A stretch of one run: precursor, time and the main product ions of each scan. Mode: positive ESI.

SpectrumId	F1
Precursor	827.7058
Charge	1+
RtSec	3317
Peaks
[184.0260] 100
[185.0121] 5
[627.6180] 2
[628.5921] 17
[684.6688] 3
[685.6986] 9
[686.6641] 43
[687.3758] 2
[767.5845] 1
[768.5872] 1
[809.7625] 14
[827.7057] 4

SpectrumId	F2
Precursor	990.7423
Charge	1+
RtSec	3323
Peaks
[378.1776] 5
[379.4487] 5
[529.5958] 5
[553.4730] 4
[605.7536] 7
[606.7646] 4
[648.8099] 37
[650.8244] 5
[660.2748] 5
[691.8419] 10
[716.6086] 8
[717.7567] 8
[754.7871] 5
[777.2009] 5
[780.4159] 7
[828.7695] 14
[838.8470] 7
[854.5481] 10
[892.6733] 5
[898.2629] 5
[914.7590] 12
[916.7274] 7
[921.4294] 7
[934.8821] 7
[954.8743] 17
[955.9883] 6
[972.9341] 100
[973.9027] 34

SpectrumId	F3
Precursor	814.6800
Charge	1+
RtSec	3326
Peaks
[184.0095] 100
[184.9786] 8
[629.5826] 19
[652.7166] 2
[673.5777] 2
[754.5818] 3
[755.6148] 3
[795.7596] 8
[796.7318] 14

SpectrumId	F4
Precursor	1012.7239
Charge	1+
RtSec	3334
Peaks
[850.7615] 100
[851.7606] 36

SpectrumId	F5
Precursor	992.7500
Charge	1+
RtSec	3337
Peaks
[310.1337] 7
[322.1940] 8
[493.4819] 8
[575.3890] 12
[577.7206] 8
[582.4206] 8
[635.6085] 13
[637.7748] 7
[648.7267] 12
[663.9230] 6
[668.8808] 19
[675.2320] 10
[691.7881] 13
[719.8746] 9
[741.5207] 9
[774.5134] 12
[809.6757] 7
[810.7910] 14
[812.8826] 19
[852.0192] 11
[856.6742] 100
[884.0749] 7
[907.8498] 23
[910.8457] 23
[934.3360] 8
[969.9948] 8
[974.9572] 40
[975.8939] 28

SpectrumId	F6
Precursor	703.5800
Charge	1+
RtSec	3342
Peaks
[184.0056] 100
[339.2693] 7
[340.2695] 9
[364.2599] 31
[365.2705] 27
[391.2984] 1
[392.2614] 1
[605.6116] 1
[685.6141] 23

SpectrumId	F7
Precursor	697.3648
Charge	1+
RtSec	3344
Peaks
[195.2325] 1
[288.3418] 1
[305.3158] 17
[311.3622] 13
[312.3646] 4
[323.3073] 100
[324.1461] 2
[339.9594] 21
[409.3919] 1
[417.3887] 1
[473.2853] 1
[475.4623] 1
[551.3821] 4
[567.4456] 2
[571.5129] 1
[573.6125] 18
[585.5317] 3
[599.6189] 12
[600.7991] 1
[623.5000] 2
[638.6373] 1
[640.7918] 2
[641.6067] 27
[650.6595] 1
[669.6071] 2
[679.5590] 48
[680.3660] 62
[688.7747] 1

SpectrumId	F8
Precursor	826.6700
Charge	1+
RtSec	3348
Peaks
[184.0178] 100
[184.8974] 5
[221.9798] 1
[341.2361] 2
[504.3136] 2
[538.5411] 1
[552.6375] 1
[627.5939] 93
[641.6389] 4
[643.5640] 1
[683.7020] 2
[684.6625] 7
[685.6738] 95
[686.5087] 1
[725.6605] 2
[728.7245] 1
[766.6874] 3
[767.5784] 6
[769.6517] 3
[770.5714] 4
[783.6714] 2
[791.6388] 1
[808.1517] 1
[808.7997] 3
[809.6520] 1
[826.6786] 5

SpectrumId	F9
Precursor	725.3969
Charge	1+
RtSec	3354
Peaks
[333.3260] 24
[339.9673] 20
[351.3182] 100
[352.1995] 1
[361.2454] 8
[362.2604] 9
[364.2542] 31
[365.2559] 25
[600.6639] 2
[601.6511] 2
[627.5111] 3
[666.5256] 12
[669.5253] 7
[681.5190] 4
[682.4995] 2
[706.6608] 3
[707.7527] 19
[708.4175] 43
[709.0459] 1

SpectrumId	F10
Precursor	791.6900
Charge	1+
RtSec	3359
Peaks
[184.0104] 100
[185.0193] 23
[186.0039] 8
[605.5903] 2
[606.5944] 22
[649.6226] 1
[650.5807] 5
[731.6348] 1
[732.5290] 3
[748.5173] 2
[772.7233] 4
[773.7305] 7

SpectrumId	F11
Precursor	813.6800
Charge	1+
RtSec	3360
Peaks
[184.0378] 100
[184.8681] 4
[207.9854] 2
[606.6577] 2
[627.6893] 6
[628.5931] 51
[629.6153] 2
[650.7803] 1
[651.7111] 6
[672.6726] 2
[689.8099] 1
[715.7629] 2
[726.6860] 2
[752.7257] 3
[753.6744] 34
[754.6592] 26
[755.7465] 2
[795.7450] 25

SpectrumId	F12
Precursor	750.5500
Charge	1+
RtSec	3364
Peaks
[93.0702] 2
[95.0857] 4
[105.0703] 2
[107.0855] 4
[119.0848] 3
[129.0003] 1
[131.0856] 4
[133.1016] 3
[135.1170] 2
[147.1142] 1
[175.1487] 1
[184.0732] 100
[185.0768] 27
[186.0772] 11
[201.1600] 2
[203.1796] 2
[266.2846] 2
[330.1452] 1
[359.2590] 4
[361.2731] 6
[364.2599] 6
[387.2881] 23
[390.2754] 4
[442.3495] 1
[516.0105] 1
[534.8539] 2
[535.1983] 1
[654.3566] 1

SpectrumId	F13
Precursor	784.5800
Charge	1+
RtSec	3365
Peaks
[184.0309] 90
[185.0417] 4
[292.2698] 2
[339.2805] 17
[364.3597] 3
[367.3157] 5
[390.2565] 66
[392.3054] 4
[393.3611] 3
[395.3527] 21
[418.3086] 22
[420.2982] 3
[421.3372] 6
[422.3046] 3
[446.3519] 100
[447.1852] 2
[474.3484] 4
[511.3564] 2
[599.5741] 4
[600.6066] 9
[601.5647] 5
[603.6154] 2
[642.6542] 2
[643.6519] 39
[723.6257] 5
[724.5668] 49
[725.5803] 40
[766.6759] 26

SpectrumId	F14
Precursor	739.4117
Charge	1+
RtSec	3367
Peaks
[211.0461] 2
[247.2934] 2
[265.2783] 6
[285.3126] 1
[303.2310] 5
[321.3452] 1
[339.9803] 20
[347.3501] 29
[361.2657] 2
[362.2833] 2
[365.3509] 100
[378.2623] 6
[379.3877] 6
[401.3467] 2
[419.3209] 2
[457.3347] 2
[475.4011] 4
[529.5238] 1
[592.6714] 1
[598.6415] 2
[603.5898] 8
[614.6426] 3
[615.6733] 1
[679.5546] 2
[683.6465] 3
[720.6097] 3
[721.7435] 7
[722.4294] 37

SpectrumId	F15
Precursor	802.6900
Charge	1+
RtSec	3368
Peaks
[184.0248] 100
[184.9752] 12
[603.5956] 2
[617.5588] 1
[640.7323] 1
[661.6731] 6
[743.5733] 1
[759.6234] 4
[783.7570] 6
[784.7590] 13
[802.6881] 2

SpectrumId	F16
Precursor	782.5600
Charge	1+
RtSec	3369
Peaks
[183.9985] 43
[363.2675] 7
[390.2898] 3
[391.3210] 6
[392.2933] 17
[393.2607] 3
[394.2490] 1
[420.3301] 33
[421.3077] 3
[422.3094] 2
[496.4230] 1
[509.4854] 2
[523.4937] 1
[537.4888] 1
[577.5446] 1
[599.5455] 19
[602.6218] 6
[620.6321] 3
[627.5677] 3
[641.6114] 20
[722.5933] 3
[723.5353] 100
[724.4949] 2
[738.5900] 2
[739.6053] 1
[763.6580] 1
[764.6354] 8

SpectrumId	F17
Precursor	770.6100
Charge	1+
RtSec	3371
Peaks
[184.0183] 100
[185.0262] 5
[186.0038] 2
[378.2717] 3
[379.3029] 4
[392.3104] 9
[393.3731] 1
[406.3956] 1
[420.3370] 3
[432.4398] 1
[434.3398] 3
[497.4415] 1
[502.3016] 1
[504.4062] 3
[565.7029] 1
[607.6572] 2
[627.6645] 4
[628.6472] 7
[629.6005] 95
[630.4028] 1
[647.6373] 1
[710.5938] 6
[711.5873] 39
[727.5462] 9
[734.7781] 1
[735.7287] 1
[752.6838] 5
[753.6086] 3

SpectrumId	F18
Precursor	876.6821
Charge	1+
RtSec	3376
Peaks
[184.0117] 100
[184.7994] 2
[311.3362] 4
[526.3811] 8
[566.5848] 1
[575.5950] 2
[576.6046] 2
[577.5618] 44
[578.5339] 2
[579.6653] 1
[590.5303] 2
[591.5515] 1
[603.5876] 15
[604.6414] 1
[605.5986] 3
[616.7381] 1
[689.7944] 1
[691.6949] 11
[693.7306] 2
[735.7054] 22
[740.7392] 3
[745.7438] 1
[789.6115] 1
[808.7101] 2
[816.6656] 2
[817.6720] 4
[858.8472] 4
[859.8781] 10

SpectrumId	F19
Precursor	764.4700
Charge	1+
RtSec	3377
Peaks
[146.9818] 7
[167.9449] 1
[169.0997] 1
[173.0353] 2
[184.0731] 100
[185.0768] 21
[186.0775] 10
[187.0795] 2
[205.8232] 2
[217.0798] 2
[294.3145] 3
[317.8849] 2
[322.3462] 6
[518.0990] 2
[555.7369] 2
[555.8636] 2
[590.7012] 2
[640.5980] 26
[654.5054] 2
[667.8029] 2
[761.1338] 2

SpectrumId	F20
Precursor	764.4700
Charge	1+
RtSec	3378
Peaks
[184.0316] 100
[185.0368] 26
[186.0613] 13
[187.0388] 2
[322.0335] 19
[323.0100] 6
[378.3041] 9
[387.3944] 5
[389.4315] 12
[390.4263] 34
[407.4474] 30
[408.4540] 85
[521.5177] 1
[524.4764] 2
[578.6500] 2
[579.6826] 8
[605.6711] 2
[617.7764] 2
[623.5270] 25
[639.6136] 3
[640.6705] 37
[666.7122] 2
[705.5577] 3
[721.7373] 1
[729.3658] 2
[745.7849] 4
[746.8041] 12
[747.5115] 29

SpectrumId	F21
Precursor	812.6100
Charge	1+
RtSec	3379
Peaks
[184.0301] 30
[184.9890] 3
[207.9565] 5
[341.3058] 2
[605.6247] 4
[627.6110] 100
[628.6620] 4
[629.6435] 3
[631.7660] 3
[632.6889] 2
[649.6748] 2
[650.7337] 8
[671.6990] 6
[714.6396] 3
[715.7324] 1
[725.5837] 5
[751.6605] 1
[752.6746] 71
[753.6677] 55
[754.6785] 1
[794.7636] 2

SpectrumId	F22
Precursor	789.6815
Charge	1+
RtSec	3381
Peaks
[184.0172] 100
[184.9984] 14
[186.0154] 1
[605.5909] 74
[606.3110] 3
[649.5958] 7
[731.6398] 3
[747.5465] 2
[771.7921] 2
[772.7328] 6

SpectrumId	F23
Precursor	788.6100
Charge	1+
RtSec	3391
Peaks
[184.0308] 100
[185.0035] 4
[504.4521] 1
[524.4356] 2
[603.5696] 23
[647.6597] 23
[729.5825] 1
[770.8498] 2

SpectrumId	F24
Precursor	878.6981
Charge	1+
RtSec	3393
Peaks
[184.0502] 100
[185.1294] 2
[577.5981] 3
[579.5546] 4
[592.5852] 4
[605.6440] 4
[695.7598] 2
[737.7913] 6
[747.5915] 1
[761.7100] 1
[791.5786] 2
[793.6133] 1
[796.6708] 2
[810.7316] 1
[819.7911] 3

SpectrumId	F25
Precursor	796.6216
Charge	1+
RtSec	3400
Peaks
[183.9839] 100
[185.0455] 5
[392.3395] 5
[405.3131] 2
[406.2803] 3
[420.3015] 4
[434.3134] 4
[459.2335] 6
[509.5286] 3
[523.4880] 10
[537.5002] 5
[551.5262] 5
[611.5801] 3
[613.5448] 5
[616.6315] 27
[618.6729] 3
[634.6327] 11
[654.6155] 2
[655.5865] 76
[671.6857] 3
[736.5969] 6
[737.5792] 66
[738.5255] 2
[753.5573] 8
[763.5789] 4
[778.5241] 7
[779.5869] 4
[796.6131] 6

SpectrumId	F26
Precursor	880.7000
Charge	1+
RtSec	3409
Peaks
[184.0193] 100
[185.0059] 24
[186.0097] 9
[283.0757] 2
[286.9841] 3
[488.5750] 1
[506.4663] 6
[579.6849] 5
[583.4565] 2
[593.6163] 4
[594.5662] 2
[599.7021] 2
[607.7446] 5
[621.5831] 7
[681.6844] 2
[697.7960] 2
[739.8157] 9
[749.8222] 2
[793.6221] 11
[794.5867] 2
[795.6487] 3
[798.6124] 3
[812.7057] 2
[821.7471] 6
[837.6862] 3
[861.8110] 2
[863.4962] 57
[864.2591] 3

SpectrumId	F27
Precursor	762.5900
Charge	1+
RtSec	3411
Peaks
[184.0492] 100
[185.0248] 20
[186.0367] 7
[577.5618] 14
[621.6531] 5
[744.6937] 1

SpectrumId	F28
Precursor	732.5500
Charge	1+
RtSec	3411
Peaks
[184.0170] 100
[313.2375] 2
[340.3387] 1
[364.2454] 2
[369.3269] 1
[392.2724] 4
[393.2932] 5
[394.3102] 3
[420.3347] 12
[496.3494] 1
[591.5931] 12
[714.6351] 5
[715.5151] 1

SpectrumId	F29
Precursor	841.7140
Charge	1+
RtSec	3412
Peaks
[184.0498] 100
[340.0303] 2
[655.6238] 2
[656.6194] 17
[695.8060] 1
[700.6842] 4
[717.6884] 7
[718.7816] 2
[781.5964] 4
[782.6461] 4
[783.6941] 1
[794.6377] 1
[823.7728] 31
[824.8842] 1
[841.7121] 4

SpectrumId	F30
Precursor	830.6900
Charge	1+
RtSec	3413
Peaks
[184.0207] 100
[184.9929] 16
[185.9975] 3
[446.4757] 1
[631.6650] 3
[645.6187] 2
[647.5800] 2
[668.7237] 13
[689.6381] 6
[771.5868] 6
[772.6291] 1
[787.6098] 10
[788.6436] 1
[811.7625] 1
[812.7344] 8
[813.7521] 1
[830.6891] 2

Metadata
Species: Homo sapiens
Mass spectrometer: LTQ Orbitrap Velos
Preparation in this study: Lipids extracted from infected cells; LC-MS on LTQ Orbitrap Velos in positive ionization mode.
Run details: treatment: icSARS-CoV delta ORF6 mutant infection; method: lipidomics, positive ionization, LTQ Orbitrap Velos; dose: MOI 5; material: cells; time: 12 h post-infection; strain: 2B4
Study: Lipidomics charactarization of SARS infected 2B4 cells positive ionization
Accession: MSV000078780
